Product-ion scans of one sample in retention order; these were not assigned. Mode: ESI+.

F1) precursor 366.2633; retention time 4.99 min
Strong (> 20 %): 210.1114 348.2544 349.2623 | Weak (≤ 20 %): 156.0771 157.0647 161.1332 170.0878 212.1259 221.1200 229.2062 281.1741 302.2447 322.1953 364.2502

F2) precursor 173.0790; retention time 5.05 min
Strong (> 20 %): 155.1068 173.0760 | Weak (≤ 20 %): 131.9174 150.0122 151.0727

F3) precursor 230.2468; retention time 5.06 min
Strong (> 20 %): 98.1006

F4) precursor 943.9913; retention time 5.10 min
Strong (> 20 %): 381.2708 944.0010 | Weak (≤ 20 %): 307.1412 514.9098 521.0366 575.0580 586.2953 588.9871 604.0988 627.2700 827.0702 846.4535 849.2798 910.5441

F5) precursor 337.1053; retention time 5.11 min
Strong (> 20 %): 292.1950 335.2234 | Weak (≤ 20 %): 181.0831 225.1133 243.0529 279.1879 289.1089 303.2222 311.2035 313.1408 319.1841 319.2197 320.1119 335.3005

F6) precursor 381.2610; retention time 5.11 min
Strong (> 20 %): 381.2589 | Weak (≤ 20 %): 143.1095 148.0165 195.1236 311.1951 316.1984 317.1028 323.1432 329.1986 343.1502 345.1684 365.2437 379.1644 379.2457

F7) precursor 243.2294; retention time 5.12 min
Strong (> 20 %): 195.0719 202.9640 207.1423 223.2232 226.9894 243.2324

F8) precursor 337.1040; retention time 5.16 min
Strong (> 20 %): 335.2229 337.1078 | Weak (≤ 20 %): 189.0769 214.1276 232.9460 291.2001 313.2151 320.1788 335.1072 335.1805 335.2999

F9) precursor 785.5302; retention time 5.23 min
Strong (> 20 %): 268.2639 269.2670 371.3272 | Weak (≤ 20 %): 248.0471 271.2684 300.1672 367.2482 368.2460 369.1780 370.3131 372.2986 372.3362 437.1874 438.1943

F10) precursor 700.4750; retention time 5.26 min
Strong (> 20 %): 109.0617 249.1480 252.0389 268.2630 283.1434 286.2722 287.2743 372.2224 385.1780 413.1588 413.2544 466.2864 663.2038 700.4839

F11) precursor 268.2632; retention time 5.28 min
Strong (> 20 %): 229.2167 268.2598 | Weak (≤ 20 %): 147.1107 171.1193 181.0807 199.1738 209.1518 213.0724 223.1279 229.1119 231.1419 250.2246 250.8446 251.1957

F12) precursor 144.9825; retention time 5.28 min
Strong (> 20 %): 121.9660 144.9812 | Weak (≤ 20 %): 103.9500 123.9656 131.9574

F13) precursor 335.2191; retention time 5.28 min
Strong (> 20 %): 335.2179 | Weak (≤ 20 %): 138.0648 195.0981 223.1709 273.2324 277.0919 289.1548 294.2469 302.6737 319.2566 329.2406 333.1924 333.2323 333.3264

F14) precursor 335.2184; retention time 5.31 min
Strong (> 20 %): 85.0651 149.1384 167.0865 171.0696 233.1561 259.1646 273.1359 289.1724 293.1772 311.1902 315.2743 333.2042 333.2752 335.2169

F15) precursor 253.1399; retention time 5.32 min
Strong (> 20 %): 253.1405 | Weak (≤ 20 %): 84.0797 121.0950 171.1399 191.1501 216.1902 219.1553 219.2129 235.2332 236.2318 237.2182

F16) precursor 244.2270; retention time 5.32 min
Strong (> 20 %): 244.2301 | Weak (≤ 20 %): 93.0655 95.0850 133.0999 135.1219 183.1751 197.0426 226.2117 227.1768 228.2036 228.2265

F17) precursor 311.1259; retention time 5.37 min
Strong (> 20 %): 142.9395 177.1259 268.2652 271.2749 311.1262 | Weak (≤ 20 %): 154.1168 156.1125 181.1544 235.1318 281.1413 293.2067 294.2227 295.2343 309.1255

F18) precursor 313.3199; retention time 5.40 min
Strong (> 20 %): 149.0617 197.1072 268.2648 275.1979 313.3173 | Weak (≤ 20 %): 144.9383 155.1715 191.1088 191.1385 240.0732 285.1660 295.2288 311.1163 311.2645

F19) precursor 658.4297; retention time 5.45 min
Strong (> 20 %): 278.2803 308.2962 326.3129 337.0983 338.1103 344.3156 345.3123 396.2638 | Weak (≤ 20 %): 247.0964 270.2929 293.2858 309.3054 343.1222 628.3183

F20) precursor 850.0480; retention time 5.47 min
Strong (> 20 %): 807.9978 850.0437 | Weak (≤ 20 %): 175.9874 182.9725 299.9252 312.1443 327.2059 359.9461 515.2484 523.9497 543.9586 655.9800 675.9853 809.0012

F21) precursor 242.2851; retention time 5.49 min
Strong (> 20 %): 109.1018 164.1436 183.1019 183.1659 223.2360 225.1889

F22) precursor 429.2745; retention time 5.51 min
Strong (> 20 %): 429.2742 | Weak (≤ 20 %): 93.0721 130.0521 133.0969 139.0520 211.1099 227.1164 283.1981 293.2199 361.2104 374.2154 391.1544 409.2084 427.3245

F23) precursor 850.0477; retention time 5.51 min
Strong (> 20 %): 808.0025 809.0011 850.0486 | Weak (≤ 20 %): 236.9658 245.9521 246.9252 256.9592 299.9255 339.9265 431.9518 625.2786 655.9921 675.9601 693.9941

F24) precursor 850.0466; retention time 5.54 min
Strong (> 20 %): 543.9642 808.0101 850.0538 | Weak (≤ 20 %): 250.9144 255.9317 282.2774 319.9337 471.9683 498.1961 660.4412 675.9836 681.0331 809.0156 810.0234

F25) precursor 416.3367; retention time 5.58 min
Strong (> 20 %): 416.3426 | Weak (≤ 20 %): 85.0300 144.0974 145.0594 156.0720 167.1136 172.1309 204.1201 205.1383 237.2272 255.2035 283.1393 309.1710 350.3001

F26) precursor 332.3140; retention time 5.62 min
Strong (> 20 %): 149.0605 314.3084 332.3116 | Weak (≤ 20 %): 93.0728 106.0490 107.0529 161.1337 238.2141 251.1644 254.2791 276.1597 296.2965 313.2288 330.2491

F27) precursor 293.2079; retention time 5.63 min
Strong (> 20 %): 293.2053 | Weak (≤ 20 %): 121.0990 166.1617 177.1740 178.1228 180.8295 231.1378 233.1530 235.2095 262.1843 274.2118 275.1823 277.1809 277.2157

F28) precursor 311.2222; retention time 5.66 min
Strong (> 20 %): 91.0527 105.0730 106.0768 165.0552 211.1475 270.1946 277.2242 293.2144 294.2141 295.2135 | Weak (≤ 20 %): 141.0950 159.1262 275.1983 279.2292

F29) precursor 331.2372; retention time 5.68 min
Strong (> 20 %): 271.2013 272.2042 331.2406 | Weak (≤ 20 %): 83.0250 88.0786 185.1642 237.2095 255.1012 259.2068 287.0950 313.1894 315.2311 316.2149 329.2244

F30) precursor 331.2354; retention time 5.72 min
Strong (> 20 %): 149.0617 253.2120 271.2032 | Weak (≤ 20 %): 107.0910 119.0840 171.0741 176.9866 197.1859 199.0390 223.1503 252.2036 255.1026 315.1807 329.2614

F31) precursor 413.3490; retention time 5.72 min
Strong (> 20 %): 133.0607 281.1352 355.2546 357.1618 411.2720 413.3490 | Weak (≤ 20 %): 131.0753 241.0959 297.2540 355.1166 373.1839 380.2826 395.3127 411.2148

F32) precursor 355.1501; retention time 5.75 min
Strong (> 20 %): 118.0883 121.1013 161.0954 251.2406 294.2015 331.1954 337.2351 355.1502 | Weak (≤ 20 %): 175.0699 183.1006 227.0375 295.2041 316.1808 336.2843

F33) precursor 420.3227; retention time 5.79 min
Strong (> 20 %): 110.0711 318.2767 420.3166 | Weak (≤ 20 %): 156.0752 162.1348 275.1924 282.2936 309.1855 313.2143 317.0984 358.3212 363.3355 401.2670 418.2528

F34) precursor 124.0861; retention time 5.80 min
Strong (> 20 %): 107.0869 124.0838

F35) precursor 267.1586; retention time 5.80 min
Strong (> 20 %): 98.9865 161.1308 167.1740 201.1496 215.1770 237.2245 249.2184 265.1444 265.2171 | Weak (≤ 20 %): 107.0833 233.1807

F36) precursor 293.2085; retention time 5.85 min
Strong (> 20 %): 107.0682 177.1640 291.1929 293.2054 | Weak (≤ 20 %): 163.0381 193.0999 239.0487 276.1911

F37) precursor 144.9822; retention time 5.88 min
Strong (> 20 %): 121.9668 144.9813 | Weak (≤ 20 %): 101.0632 123.1597 123.9645 124.0912 131.9548

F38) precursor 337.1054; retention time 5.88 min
Strong (> 20 %): 337.1034 | Weak (≤ 20 %): 97.0683 142.9371 143.1083 161.1400 199.1087 279.2305 289.1779 314.1329 319.2990 333.1758 335.1293 335.1814 335.2145

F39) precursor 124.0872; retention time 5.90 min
Strong (> 20 %): 123.9672 124.0879 | Weak (≤ 20 %): 124.0356 124.1246

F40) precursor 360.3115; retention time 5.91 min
Strong (> 20 %): 104.0706 343.2639 358.2584 360.3143 | Weak (≤ 20 %): 163.0744 224.1003 231.1617 259.0584 268.7411 301.2089 339.1725 341.3009 342.2928

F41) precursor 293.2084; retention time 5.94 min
Strong (> 20 %): 293.2119 | Weak (≤ 20 %): 222.1390 235.2074 253.1764 260.1221 274.1930 291.1942

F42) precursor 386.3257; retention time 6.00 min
Strong (> 20 %): 386.3312 | Weak (≤ 20 %): 117.0955 123.0829 135.0529 137.1329 185.1178 211.1371 271.8495 303.1883 305.1479 325.2540 329.2027 344.1292 347.9979

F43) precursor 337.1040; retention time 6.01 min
Strong (> 20 %): 337.1066 | Weak (≤ 20 %): 95.0798 108.0619 179.1023 243.2062 246.1381 247.2034 271.1633 277.2265 278.1461 317.2397 318.3072 320.2842 335.1806

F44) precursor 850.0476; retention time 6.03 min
Strong (> 20 %): 807.9979 809.0079 850.0494 | Weak (≤ 20 %): 227.9239 244.0467 299.9248 319.9245 348.9839 437.1925 443.2046 543.9594 563.9596 674.6473 675.9863

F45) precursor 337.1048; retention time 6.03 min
Strong (> 20 %): 195.1251 212.1514 232.1235 253.1423 258.1870 277.1439 279.0918 321.2495

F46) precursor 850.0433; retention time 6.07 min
Strong (> 20 %): 808.0010 850.0448 | Weak (≤ 20 %): 228.9149 249.9156 254.9354 272.2536 293.1353 299.9336 515.9496 535.3501 584.9862 675.9798 809.0201 810.0011

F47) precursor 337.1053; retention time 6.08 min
Strong (> 20 %): 183.1308 193.1157 227.0356 235.1317 251.8412 274.2422 276.2345 278.1698 278.2417 294.2353 295.2289 308.1857 335.1902 335.3158

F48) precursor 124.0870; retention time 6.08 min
Strong (> 20 %): 124.0852 | Weak (≤ 20 %): 113.9650

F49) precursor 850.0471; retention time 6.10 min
Strong (> 20 %): 675.9662 807.9970 809.0046 850.0455 | Weak (≤ 20 %): 194.0038 245.9376 302.9253 319.1624 321.9233 328.9765 450.7668 451.9566 523.9424 563.9682

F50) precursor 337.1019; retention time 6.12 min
Strong (> 20 %): 95.0864 112.0831 177.0910 259.1712 272.8748 277.1463 319.2388 335.2140 335.2633 | Weak (≤ 20 %): 280.2510

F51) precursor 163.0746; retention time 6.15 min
Strong (> 20 %): 105.0338 163.0744

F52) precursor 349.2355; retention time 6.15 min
Strong (> 20 %): 349.2326 | Weak (≤ 20 %): 151.1144 162.9664 265.1375 265.2273 267.1676 309.2245 311.1055 312.2547 325.1281 330.2781 347.2209 347.2622 347.3179

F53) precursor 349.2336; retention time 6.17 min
Strong (> 20 %): 349.2325 | Weak (≤ 20 %): 168.0814 202.1127 203.1279 224.0814 235.1414 268.2189 289.0686 291.1882 307.1301 313.2718 331.1890 347.1747 347.2524

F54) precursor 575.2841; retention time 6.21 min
Strong (> 20 %): 575.2803 | Weak (≤ 20 %): 97.0683 293.2044 307.2219 320.2315 455.3325 456.3370 486.7815 495.3422 495.3876 496.3753 572.3765 573.3662 573.3879

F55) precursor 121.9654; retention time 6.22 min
Strong (> 20 %): 121.9662 | Weak (≤ 20 %): 103.9601

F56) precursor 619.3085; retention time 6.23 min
Strong (> 20 %): 619.3095 | Weak (≤ 20 %): 195.0619 209.0971 235.2554 243.9560 319.2174 321.2527 322.2376 327.1996 499.3605 500.3681 519.3540 540.3544 616.3594

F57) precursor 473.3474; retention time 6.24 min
Strong (> 20 %): 128.1156 153.0873 161.0768 211.2061 227.2064 233.0954 301.1433 325.2178 329.2521 412.2906 414.3368 431.2866 456.3777 471.3123

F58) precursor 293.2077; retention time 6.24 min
Strong (> 20 %): 277.2189 293.2115 | Weak (≤ 20 %): 123.1212 149.1281 151.1053 156.0723 177.1280 192.0909 199.1456 231.2074 233.1149 250.9689 271.9934 291.1925

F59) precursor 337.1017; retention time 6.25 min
Strong (> 20 %): 145.1206 189.1113 212.1128 240.2642 277.1409 283.1688 295.1720 314.1371 317.2137 319.2422 335.1049 335.2233 335.3077

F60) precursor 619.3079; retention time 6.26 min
Strong (> 20 %): 619.3108 | Weak (≤ 20 %): 226.9246 235.0884 239.0909 240.0920 293.2122 309.1390 335.1656 357.2055 499.3607 500.3635 515.3529 539.3995 539.4377

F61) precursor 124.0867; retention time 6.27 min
Strong (> 20 %): 123.0892 123.9649 124.0859 | Weak (≤ 20 %): 124.0334

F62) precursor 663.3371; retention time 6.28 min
Strong (> 20 %): 663.3342 | Weak (≤ 20 %): 177.1027 247.2060 315.1997 320.2238 372.2465 391.2554 412.3388 433.1091 471.3223 526.5135 543.3862 545.3926 659.3896

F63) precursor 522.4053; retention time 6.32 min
Strong (> 20 %): 227.2024 520.3547 522.4064 | Weak (≤ 20 %): 107.0844 108.0592 177.1073 228.2317 229.9163 243.2813 293.1674 326.2415 445.8068 476.3903 519.2633

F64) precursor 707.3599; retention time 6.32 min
Strong (> 20 %): 707.3611 | Weak (≤ 20 %): 161.1001 195.0700 243.1273 287.1433 321.1572 330.3361 363.1714 407.1812 429.2324 579.9855 587.4194 627.4755 705.4144

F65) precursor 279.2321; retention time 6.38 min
Strong (> 20 %): 81.0727 93.0712 107.0840 149.0253 149.0986 279.2357 | Weak (≤ 20 %): 83.0782 99.0475 137.0948 139.1121 176.0109 205.0906 219.2040 277.2122

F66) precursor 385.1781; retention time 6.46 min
Strong (> 20 %): 103.0623 273.0834 339.1662 383.2043 383.3017 385.1782 | Weak (≤ 20 %): 228.0884 237.2260 251.1223 270.2080 341.2814 360.2425 363.0537 367.2664

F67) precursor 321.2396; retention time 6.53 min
Strong (> 20 %): 301.1017 319.2220 321.2378 | Weak (≤ 20 %): 137.1309 224.1700 228.0490 243.1381 261.1859 297.1382 299.1382 305.2160 305.2532 319.0082 319.1434

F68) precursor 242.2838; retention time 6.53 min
Strong (> 20 %): 242.2867 | Weak (≤ 20 %): 139.1510 159.1139 197.0088 205.1902 214.1490

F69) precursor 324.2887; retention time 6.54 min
Strong (> 20 %): 159.1186 192.1404 203.1309 231.2214 261.2190 261.2509 278.2239 293.2119 294.2099 299.1253 317.1503 324.2844 | Weak (≤ 20 %): 123.0836 217.1367

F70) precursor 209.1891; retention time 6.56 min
Strong (> 20 %): 191.1782 209.1927 | Weak (≤ 20 %): 81.0708 91.0565 93.0660 107.0848 109.0999 111.0790 113.0967 121.0931 127.1168 149.1267 167.1433 192.1873

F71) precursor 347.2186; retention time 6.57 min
Strong (> 20 %): 111.0780 141.1346 175.1414 177.1656 187.1352 220.0674 269.1418 307.0521 313.2375 345.2027 345.2411 347.2173 | Weak (≤ 20 %): 301.1765 313.1182

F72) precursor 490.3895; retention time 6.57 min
Strong (> 20 %): 301.1612 488.3575 490.3939 | Weak (≤ 20 %): 127.1117 178.1234 189.1519 195.1464 199.1334 218.1949 236.1521 373.2361 444.4035 455.3424 474.2545

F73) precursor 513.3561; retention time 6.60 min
Strong (> 20 %): 513.3508 | Weak (≤ 20 %): 204.0983 210.0807 233.0617 239.1313 240.1225 249.1474 261.1815 281.0771 300.1630 481.3360 511.2845 511.3358 511.4313

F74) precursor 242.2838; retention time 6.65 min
Strong (> 20 %): 242.2812 | Weak (≤ 20 %): 93.0752 102.0913 111.0867 163.1440 176.9552 180.1012 191.1786 198.1047 205.0798 207.1339 207.2141 219.8805 224.2113

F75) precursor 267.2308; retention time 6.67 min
Strong (> 20 %): 235.2074 267.2346 | Weak (≤ 20 %): 97.0670 151.1094 153.0898 161.1268 193.1954 209.1203 217.1915 217.2138 218.2030 227.1963 236.1816 236.2208

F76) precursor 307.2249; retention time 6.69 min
Strong (> 20 %): 137.1000 265.2045 305.2035 307.2228 | Weak (≤ 20 %): 121.0981 145.1070 149.0128 168.1000 175.1468 195.1313 237.1590 252.2070 271.2404 290.2077

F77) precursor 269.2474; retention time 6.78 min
Strong (> 20 %): 83.0868 97.0638 115.0743 118.0931 120.0913 121.1011 125.1321 137.1262 177.1599 219.2141 220.2179 229.2178 269.2443 | Weak (≤ 20 %): 238.2289

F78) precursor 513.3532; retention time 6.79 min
Strong (> 20 %): 397.2776 513.3542 | Weak (≤ 20 %): 86.0957 197.0804 203.1289 205.1277 207.1356 249.1395 283.1016 291.1516 335.2256 339.2644 390.2616 511.3394

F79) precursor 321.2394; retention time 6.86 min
Strong (> 20 %): 95.0777 203.1391 297.1974 319.2226 321.2354 | Weak (≤ 20 %): 238.1755 275.2326 287.1526 303.2359 319.2681

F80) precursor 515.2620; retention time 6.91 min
Strong (> 20 %): 513.3535 515.2627 | Weak (≤ 20 %): 115.0755 175.1304 205.1964 223.2081 224.2034 227.2286 241.2154 359.2303 395.3165 397.2693 455.3042 512.3448

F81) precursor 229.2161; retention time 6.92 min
Strong (> 20 %): 229.2189 | Weak (≤ 20 %): 97.0624 124.1219 137.1321 139.1121 173.1543 187.1626 193.1982 209.1871

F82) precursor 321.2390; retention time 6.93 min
Strong (> 20 %): 319.2208 321.2387 | Weak (≤ 20 %): 163.1080 195.1196 207.1814 263.1927 279.1615 302.1761 305.2548 319.1463

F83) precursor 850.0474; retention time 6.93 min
Strong (> 20 %): 515.2610 808.0031 850.0495 | Weak (≤ 20 %): 119.0890 175.9877 227.0013 319.1814 451.9577 516.2726 543.9684 563.9534 675.9868 809.0005 809.9984

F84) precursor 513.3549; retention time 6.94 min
Strong (> 20 %): 513.3516 | Weak (≤ 20 %): 121.0628 141.1664 235.2138 241.1616 279.2406 317.1689 395.3101 396.3170 397.2728 398.2736 435.3765 455.2965 511.3365

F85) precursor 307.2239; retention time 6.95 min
Strong (> 20 %): 307.2220 | Weak (≤ 20 %): 141.1275 149.1329 176.1507 188.9899 189.0250 219.2160 249.1888 259.2384 262.2270 273.1397 285.1777 291.1581 305.2350

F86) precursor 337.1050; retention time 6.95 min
Strong (> 20 %): 335.2558 337.1073 | Weak (≤ 20 %): 97.0969 175.9589 183.1108 207.0909 225.0347 241.1799 254.8707 255.1606 265.2158 292.2557 295.2242 335.1615

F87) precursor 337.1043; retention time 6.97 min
Strong (> 20 %): 335.2520 337.1004 | Weak (≤ 20 %): 89.0547 172.9601 193.1177 202.0838 252.9516 254.1365 263.1237 291.1842 294.2155 318.1642 319.1705 335.2185

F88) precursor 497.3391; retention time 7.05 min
Strong (> 20 %): 479.3255 497.3457 | Weak (≤ 20 %): 94.0799 121.0376 122.0483 143.1104 181.0856 193.0665 195.0691 277.1776 312.2138 359.2565 480.3441 495.3525

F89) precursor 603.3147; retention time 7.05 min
Strong (> 20 %): 603.3177 | Weak (≤ 20 %): 89.0683 193.0829 239.0817 265.1592 321.2506 323.2487 342.1562 435.3135 483.3629 523.3951 524.4309 588.3950 601.3683

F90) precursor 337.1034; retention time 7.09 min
Strong (> 20 %): 337.1026 | Weak (≤ 20 %): 98.0965 193.0833 225.1629 235.1963 249.1409 268.0172 283.1703 307.1471 335.1422 335.2109 335.2508 335.2933

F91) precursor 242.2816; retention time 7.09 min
Strong (> 20 %): 169.0841 184.0846 216.9915 223.2070

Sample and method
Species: Homo sapiens
Mass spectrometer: maXis
Preparation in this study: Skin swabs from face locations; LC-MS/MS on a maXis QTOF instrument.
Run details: time: day 14, 88 hours after use; material: facial skin swab; treatment: Colgate facial cleanser
Dataset: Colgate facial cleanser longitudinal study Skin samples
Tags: Facial cleanser, skin, temporal
